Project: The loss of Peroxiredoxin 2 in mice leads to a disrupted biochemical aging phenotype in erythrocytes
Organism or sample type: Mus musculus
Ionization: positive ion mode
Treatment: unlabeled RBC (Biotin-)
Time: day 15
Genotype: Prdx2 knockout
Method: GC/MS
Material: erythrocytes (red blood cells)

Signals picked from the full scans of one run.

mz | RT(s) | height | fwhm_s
133.1 | 470 | 3.2e5 | 1
73.0 | 473 | 1.9e6 | 1
147.1 | 473 | 1.0e6 | 1
196.1 | 485 | 8.1e6 | 1
73.0 | 485 | 3.4e6 | 1
147.1 | 485 | 8.5e5 | 2
195.3 | 485 | 5.2e5 | 1
77.0 | 485 | 4.3e5 | 1
270.2 | 485 | 3.5e5 | 1
188.3 | 487 | 4.6e5 | 2
73.0 | 488 | 7.7e6 | 1
232.2 | 488 | 6.5e6 | 1
218.1 | 488 | 1.8e6 | 1
147.1 | 488 | 1.7e6 | 2
100.0 | 488 | 1.4e6 | 1
188.1 | 488 | 7.6e5 | 2
231.6 | 488 | 7.2e5 | 1
72.0 | 488 | 6.1e5 | 1
202.1 | 488 | 6.0e5 | 1
231.0 | 488 | 5.9e5 | 1
148.2 | 488 | 3.8e5 | 1
117.1 | 488 | 3.3e5 | 1
258.3 | 489 | 4.9e5 | 2
156.1 | 489 | 7.2e6 | 1
73.0 | 489 | 4.7e6 | 1
147.1 | 489 | 1.8e6 | 1
230.2 | 489 | 6.2e5 | 1
257.9 | 489 | 3.3e5 | 2
155.1 | 490 | 7.0e5 | 1
70.1 | 528 | 5.2e5 | 1
142.1 | 528 | 1.1e6 | 1
246.2 | 530 | 4.2e6 | 1
128.1 | 530 | 1.4e6 | 1
156.0 | 530 | 3.8e5 | 1
230.1 | 530 | 3.3e5 | 2
73.1 | 530 | 3.5e6 | 2
147.1 | 530 | 1.3e6 | 2
72.2 | 530 | 4.5e5 | 2
451.2 | 546 | 5.2e5 | 1
73.1 | 546 | 5.9e5 | 2
92.1 | 558 | 3.1e6 | 1
91.1 | 558 | 2.6e6 | 1
218.3 | 558 | 7.1e5 | 1
73.0 | 562 | 4.1e6 | 1
277.3 | 562 | 3.4e6 | 1
292.3 | 562 | 1.4e6 | 1
57.1 | 562 | 7.1e5 | 1
221.1 | 562 | 5.7e5 | 1
72.1 | 562 | 3.3e5 | 1
260.3 | 568 | 4.2e5 | 1
73.0 | 574 | 2.6e6 | 1
227.2 | 574 | 1.3e6 | 1
203.2 | 574 | 9.2e5 | 1
317.2 | 574 | 3.8e5 | 1
156.1 | 574 | 3.4e5 | 1
147.1 | 574 | 1.4e6 | 1
148.1 | 574 | 3.3e5 | 1
73.0 | 583 | 1.1e7 | 1
271.3 | 583 | 7.5e6 | 1
129.0 | 583 | 3.1e6 | 1
132.1 | 583 | 1.8e6 | 1
74.1 | 583 | 1.5e6 | 1
115.9 | 583 | 1.1e6 | 1
69.1 | 583 | 7.9e5 | 1
57.1 | 583 | 5.8e5 | 1
270.2 | 583 | 5.0e5 | 1
56.1 | 583 | 4.1e5 | 1
133.1 | 583 | 3.7e5 | 1
61.1 | 583 | 3.6e5 | 1
227.2 | 583 | 3.2e5 | 2
67.1 | 583 | 3.2e5 | 1
117.0 | 584 | 7.8e6 | 1
75.0 | 584 | 6.4e6 | 1
55.1 | 584 | 1.8e6 | 1
145.1 | 584 | 1.6e6 | 1
131.1 | 584 | 1.3e6 | 1
72.1 | 584 | 8.5e5 | 1
95.0 | 584 | 3.8e5 | 1
201.2 | 584 | 3.5e5 | 1
116.3 | 584 | 4.4e5 | 2
299.1 | 585 | 8.6e5 | 1
357.2 | 585 | 5.4e5 | 1
253.1 | 590 | 8.4e5 | 1
73.1 | 591 | 1.1e6 | 2
156.1 | 591 | 8.0e5 | 1
155.2 | 591 | 4.9e5 | 1
75.0 | 591 | 3.1e5 | 2
217.4 | 602 | 1.6e6 | 2
148.1 | 602 | 6.2e5 | 1
225.1 | 602 | 5.3e5 | 1
131.1 | 602 | 3.3e5 | 1
218.1 | 602 | 1.7e7 | 1
73.0 | 602 | 1.6e7 | 1
226.1 | 602 | 7.7e6 | 1
147.1 | 602 | 3.0e6 | 1
100.1 | 602 | 1.7e6 | 1
72.0 | 602 | 1.2e6 | 2
216.7 | 602 | 9.9e5 | 1
125.0 | 602 | 9.6e5 | 1
300.2 | 602 | 8.0e5 | 1
132.1 | 602 | 5.7e5 | 1
59.1 | 602 | 4.1e5 | 1
133.1 | 602 | 4.0e5 | 1
302.2 | 602 | 3.9e5 | 1
130.0 | 602 | 3.9e5 | 1
146.0 | 602 | 3.9e5 | 2
103.0 | 602 | 3.8e5 | 1
101.1 | 602 | 3.5e5 | 1
301.2 | 602 | 3.5e5 | 1
215.7 | 602 | 3.4e5 | 1
211.1 | 602 | 3.3e5 | 1
146.3 | 603 | 4.2e5 | 1
73.1 | 607 | 1.2e6 | 2
257.2 | 607 | 4.5e5 | 1
142.2 | 608 | 1.1e6 | 1
174.3 | 608 | 4.3e5 | 1
73.0 | 610 | 6.2e5 | 1
157.1 | 610 | 3.5e5 | 1
73.0 | 631 | 1.8e6 | 1
92.1 | 637 | 3.2e6 | 1
91.1 | 637 | 2.6e6 | 1
246.3 | 637 | 5.0e5 | 1
57.1 | 637 | 3.7e5 | 1
73.0 | 644 | 7.2e6 | 1
174.2 | 644 | 5.4e6 | 1
317.2 | 644 | 3.1e6 | 1
156.1 | 644 | 2.0e6 | 1
128.1 | 644 | 1.6e6 | 1
230.2 | 644 | 1.1e6 | 1
147.1 | 644 | 1.0e6 | 2
100.1 | 644 | 6.3e5 | 1
200.2 | 644 | 5.8e5 | 1
173.4 | 644 | 5.1e5 | 1
228.2 | 644 | 4.9e5 | 1
59.1 | 644 | 4.7e5 | 1
146.2 | 644 | 4.2e5 | 1
316.3 | 644 | 3.9e5 | 1
115.1 | 644 | 3.7e5 | 1
130.1 | 644 | 3.7e5 | 1
218.1 | 644 | 3.7e5 | 1
229.3 | 644 | 3.6e5 | 1
214.1 | 644 | 3.3e5 | 1
88.1 | 644 | 3.2e5 | 1
154.2 | 644 | 3.2e5 | 2
133.1 | 644 | 3.2e5 | 2
86.1 | 645 | 4.5e5 | 1
117.0 | 682 | 1.3e6 | 2
73.0 | 682 | 2.5e6 | 1
75.0 | 682 | 1.5e6 | 1
117.1 | 682 | 1.4e6 | 2
313.3 | 682 | 1.4e6 | 1
129.1 | 682 | 8.1e5 | 1
74.2 | 682 | 6.1e5 | 1
145.1 | 682 | 6.1e5 | 1
132.1 | 682 | 5.0e5 | 1
55.1 | 682 | 3.6e5 | 1
312.6 | 682 | 3.2e5 | 1
73.0 | 693 | 2.2e6 | 1
217.1 | 693 | 1.8e6 | 1
305.2 | 693 | 1.8e6 | 1
147.1 | 693 | 1.2e6 | 1
318.2 | 693 | 8.6e5 | 1
191.2 | 693 | 7.7e5 | 1
204.2 | 693 | 5.0e5 | 1
319.2 | 693 | 3.5e5 | 1
217.2 | 693 | 1.0e6 | 2
274.4 | 697 | 7.7e5 | 1
92.1 | 698 | 4.5e6 | 1
91.1 | 698 | 3.4e6 | 1
57.1 | 698 | 4.9e5 | 1
133.1 | 698 | 4.3e5 | 1
105.1 | 698 | 3.2e5 | 1
299.1 | 716 | 9.6e5 | 1
73.0 | 716 | 1.1e6 | 1
211.1 | 716 | 4.2e5 | 1
297.1 | 716 | 3.9e5 | 1
73.1 | 721 | 1.1e6 | 1
147.1 | 721 | 3.9e5 | 5
299.1 | 721 | 3.9e5 | 1
75.1 | 724 | 5.9e5 | 2
117.1 | 724 | 5.1e5 | 1
129.1 | 724 | 3.7e5 | 1
341.3 | 729 | 7.5e5 | 1
73.1 | 729 | 1.7e6 | 1
117.1 | 729 | 1.3e6 | 1
75.0 | 729 | 9.9e5 | 1
145.2 | 729 | 4.3e5 | 1
132.1 | 729 | 4.2e5 | 1
129.2 | 729 | 3.2e5 | 1
144.2 | 732 | 7.3e5 | 1
174.3 | 732 | 3.6e5 | 1
116.2 | 732 | 3.2e5 | 1
204.2 | 742 | 4.2e5 | 1
92.1 | 745 | 3.7e6 | 1
91.1 | 745 | 2.6e6 | 1
302.3 | 745 | 6.5e5 | 1
57.2 | 745 | 3.6e5 | 1
147.1 | 751 | 3.8e5 | 12
75.1 | 756 | 5.4e5 | 2
258.2 | 758 | 5.7e5 | 1
73.0 | 772 | 1.1e6 | 1
245.2 | 772 | 3.7e5 | 1
330.4 | 784 | 5.7e5 | 1
55.1 | 784 | 3.6e5 | 1
92.1 | 784 | 3.9e6 | 1
91.1 | 784 | 2.7e6 | 1
57.1 | 784 | 4.8e5 | 1
73.1 | 803 | 1.1e6 | 3
203.2 | 817 | 3.6e5 | 1
206.5 | 849 | 4.0e5 | 2
206.6 | 860 | 5.8e5 | 2
72.5 | 864 | 3.6e5 | 1
333.4 | 883 | 1.8e6 | 1
374.4 | 883 | 1.7e6 | 1
359.4 | 883 | 1.5e6 | 1
125.1 | 883 | 1.0e6 | 2
373.4 | 883 | 1.0e6 | 1
151.2 | 883 | 9.6e5 | 2
76.1 | 883 | 9.4e5 | 2
261.3 | 883 | 9.0e5 | 1
165.2 | 883 | 8.7e5 | 2
72.1 | 883 | 8.0e5 | 2
150.2 | 883 | 7.0e5 | 2
332.4 | 883 | 6.4e5 | 2
166.2 | 883 | 5.4e5 | 1
221.2 | 883 | 5.2e5 | 2
152.2 | 883 | 4.3e5 | 2
153.2 | 883 | 4.3e5 | 2
112.2 | 883 | 4.2e5 | 2
167.3 | 883 | 3.9e5 | 2
99.1 | 883 | 3.9e5 | 2
138.2 | 883 | 3.8e5 | 2
113.1 | 883 | 6.4e5 | 2
124.2 | 883 | 6.2e5 | 2
164.2 | 883 | 6.1e5 | 2
126.2 | 883 | 5.3e5 | 2
139.2 | 883 | 5.0e5 | 2
178.9 | 883 | 3.3e5 | 2
328.1 | 884 | 6.5e5 | 2
274.5 | 884 | 4.2e5 | 2
192.3 | 884 | 3.7e5 | 2
129.0 | 884 | 2.3e7 | 1
329.4 | 884 | 1.3e7 | 1
368.4 | 884 | 7.5e6 | 1
121.1 | 884 | 6.1e6 | 1
57.1 | 884 | 5.7e6 | 1
107.1 | 884 | 5.4e6 | 1
353.4 | 884 | 5.2e6 | 1
145.2 | 884 | 5.1e6 | 1
69.1 | 884 | 4.8e6 | 1
71.1 | 884 | 4.2e6 | 1
328.4 | 884 | 4.0e6 | 1
93.1 | 884 | 3.9e6 | 1
147.1 | 884 | 3.6e6 | 2
109.1 | 884 | 3.6e6 | 1
91.1 | 884 | 3.6e6 | 1
159.2 | 884 | 3.5e6 | 1
133.1 | 884 | 3.4e6 | 2
143.2 | 884 | 3.2e6 | 1
161.2 | 884 | 2.7e6 | 1
135.2 | 884 | 2.6e6 | 2
255.3 | 884 | 2.6e6 | 1
247.3 | 884 | 2.5e6 | 1
160.2 | 884 | 2.3e6 | 1
83.1 | 884 | 2.3e6 | 2
123.1 | 884 | 2.0e6 | 1
458.5 | 884 | 2.0e6 | 1
149.2 | 884 | 1.8e6 | 1
146.2 | 884 | 1.8e6 | 2
163.2 | 884 | 1.7e6 | 2
127.8 | 884 | 1.7e6 | 1
106.1 | 884 | 1.7e6 | 1
327.4 | 884 | 1.7e6 | 1
275.3 | 884 | 1.6e6 | 1
132.2 | 884 | 1.6e6 | 2
203.3 | 884 | 1.6e6 | 1
157.2 | 884 | 1.5e6 | 1
118.1 | 884 | 1.5e6 | 1
111.1 | 884 | 1.4e6 | 2
443.4 | 884 | 1.4e6 | 1
217.2 | 884 | 1.4e6 | 1
144.2 | 884 | 1.4e6 | 1
108.1 | 884 | 1.3e6 | 2
326.4 | 884 | 1.3e6 | 1
148.2 | 884 | 1.3e6 | 2
122.2 | 884 | 1.3e6 | 2
94.1 | 884 | 1.3e6 | 2
219.3 | 884 | 1.2e6 | 2
175.2 | 884 | 1.2e6 | 2
199.2 | 884 | 1.2e6 | 1
201.2 | 884 | 1.2e6 | 1
77.1 | 884 | 1.1e6 | 1
155.2 | 884 | 1.1e6 | 1
233.3 | 884 | 1.1e6 | 1
134.2 | 884 | 1.1e6 | 2
189.2 | 884 | 1.1e6 | 1
215.3 | 884 | 1.1e6 | 1
92.1 | 884 | 1.1e6 | 1
158.2 | 884 | 1.1e6 | 1
185.2 | 884 | 1.0e6 | 1
367.5 | 884 | 1.0e6 | 1
177.2 | 884 | 9.2e5 | 1
246.4 | 884 | 9.2e5 | 1
193.2 | 884 | 9.1e5 | 2
115.0 | 884 | 9.1e5 | 1
70.2 | 884 | 9.0e5 | 2
171.2 | 884 | 9.0e5 | 1
301.3 | 884 | 8.9e5 | 1
187.2 | 884 | 8.8e5 | 1
214.2 | 884 | 8.8e5 | 1
259.3 | 884 | 8.8e5 | 1
162.2 | 884 | 8.7e5 | 2
205.2 | 884 | 8.4e5 | 2
137.2 | 884 | 8.3e5 | 2
191.2 | 884 | 7.7e5 | 2
174.2 | 884 | 7.4e5 | 1
82.2 | 884 | 7.4e5 | 2
110.2 | 884 | 7.3e5 | 2
197.2 | 884 | 6.4e5 | 1
229.3 | 884 | 6.4e5 | 1
141.1 | 884 | 6.2e5 | 1
104.1 | 884 | 6.2e5 | 2
103.1 | 884 | 6.0e5 | 1
179.3 | 884 | 5.9e5 | 2
181.2 | 884 | 5.6e5 | 1
340.4 | 884 | 5.6e5 | 1
260.3 | 884 | 5.6e5 | 2
228.2 | 884 | 5.5e5 | 1
136.2 | 884 | 5.4e5 | 2
227.2 | 884 | 5.3e5 | 1
204.3 | 884 | 5.1e5 | 2
186.2 | 884 | 5.0e5 | 1
53.1 | 884 | 4.6e5 | 1
78.2 | 884 | 4.6e5 | 2
209.1 | 884 | 4.5e5 | 6
352.4 | 884 | 4.3e5 | 1
218.3 | 884 | 4.3e5 | 2
216.3 | 884 | 4.3e5 | 1
254.2 | 884 | 4.2e5 | 1
176.3 | 884 | 4.2e5 | 2
202.2 | 884 | 4.1e5 | 2
89.1 | 884 | 4.0e5 | 1
314.3 | 884 | 3.9e5 | 2
241.1 | 884 | 3.6e5 | 2
170.2 | 884 | 3.6e5 | 1
231.3 | 884 | 3.5e5 | 2
194.2 | 884 | 3.4e5 | 1
313.3 | 884 | 3.4e5 | 1
283.2 | 884 | 3.4e5 | 2
212.2 | 884 | 3.4e5 | 1
84.2 | 884 | 3.3e5 | 2
188.2 | 884 | 3.2e5 | 2
73.0 | 884 | 1.5e7 | 1
75.0 | 884 | 8.3e6 | 1
95.1 | 884 | 7.3e6 | 1
119.1 | 884 | 6.9e6 | 1
55.1 | 884 | 5.5e6 | 1
105.1 | 884 | 5.0e6 | 1
81.1 | 884 | 5.0e6 | 1
120.1 | 884 | 3.7e6 | 1
67.0 | 884 | 3.5e6 | 1
79.1 | 884 | 3.0e6 | 1
213.2 | 884 | 2.6e6 | 1
117.1 | 884 | 2.3e6 | 1
74.1 | 884 | 1.9e6 | 2
173.2 | 884 | 1.7e6 | 1
56.2 | 884 | 1.0e6 | 2
206.3 | 884 | 1.0e6 | 2
127.2 | 884 | 9.8e5 | 2
256.3 | 884 | 8.5e5 | 1
116.2 | 884 | 8.5e5 | 1
142.1 | 884 | 7.6e5 | 1
80.1 | 884 | 6.6e5 | 2
85.1 | 884 | 6.4e5 | 2
200.2 | 884 | 6.3e5 | 1
68.1 | 884 | 6.2e5 | 2
156.2 | 884 | 6.1e5 | 1
169.2 | 884 | 5.9e5 | 1
172.1 | 884 | 5.4e5 | 1
273.4 | 884 | 5.1e5 | 1
101.1 | 884 | 4.8e5 | 1
196.2 | 884 | 4.6e5 | 2
183.2 | 884 | 4.6e5 | 1
241.4 | 884 | 4.4e5 | 1
227.4 | 884 | 4.3e5 | 2
195.1 | 884 | 4.3e5 | 1
61.1 | 884 | 4.1e5 | 1
154.4 | 884 | 3.9e5 | 2
202.3 | 884 | 3.9e5 | 2
182.3 | 884 | 3.4e5 | 2
198.2 | 884 | 3.4e5 | 2
342.1 | 884 | 3.2e5 | 4
206.2 | 897 | 3.6e5 | 6
206.7 | 897 | 8.3e5 | 2
206.4 | 908 | 3.3e5 | 3
72.5 | 909 | 3.7e5 | 2
206.3 | 912 | 4.6e5 | 2
206.5 | 923 | 4.2e5 | 1
206.4 | 941 | 4.6e5 | 4
311.3 | 957 | 3.3e5 | 3
